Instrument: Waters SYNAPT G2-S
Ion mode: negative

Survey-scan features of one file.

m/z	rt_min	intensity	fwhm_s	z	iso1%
987.700	15.38	3.6e2	38	-	-
736.625	15.38	3.1e2	21	-	-
223.102	15.38	2.3e2	29	-	-
766.520	15.43	3.7e2	140	-	-
441.232	15.43	3.6e2	84	-	-
873.542	15.43	3.5e2	52	-	-
293.135	15.43	3.4e2	66	-	-
700.581	15.43	3.3e2	20	-	-
823.476	15.43	3.2e2	26	-	-
571.315	15.43	3.0e2	26	-	-
411.306	15.43	2.8e2	38	-	-
801.634	15.51	3.6e2	17	-	-
474.266	15.51	3.5e2	29	-	-
527.287	15.51	3.4e2	35	-	-
922.631	15.51	3.0e2	32	-	-
272.232	15.51	2.7e2	17	-	-
383.133	15.51	2.5e2	43	-	-
255.125	15.51	2.4e2	26	-	-
336.221	15.56	3.0e2	32	-	-
339.171	15.56	2.4e2	29	-	-
838.684	15.61	3.4e2	38	-	-
612.273	15.61	3.4e2	139	-	-
365.145	15.61	3.4e2	32	-	-
723.528	15.61	3.3e2	73	-	-
183.017	15.61	2.8e2	12	-	-
395.248	15.61	2.6e2	24	-	-
291.079	15.66	3.5e2	87	-	-
792.561	15.66	3.2e2	47	-	-
439.364	15.66	2.9e2	29	-	-
1064.564	15.66	2.7e2	15	-	-
798.538	15.66	2.4e2	12	-	-
203.947	15.66	2.3e2	29	-	-
93.057	15.71	3.2e2	95	-	-
209.087	15.71	3.0e2	23	-	-
229.148	15.71	3.0e2	37	-	-
213.118	15.71	2.8e2	49	-	-
477.302	15.76	3.6e2	110	-	-
805.351	15.76	3.0e2	29	-	-
319.223	15.76	2.9e2	35	-	-
913.537	15.76	2.8e2	43	-	-
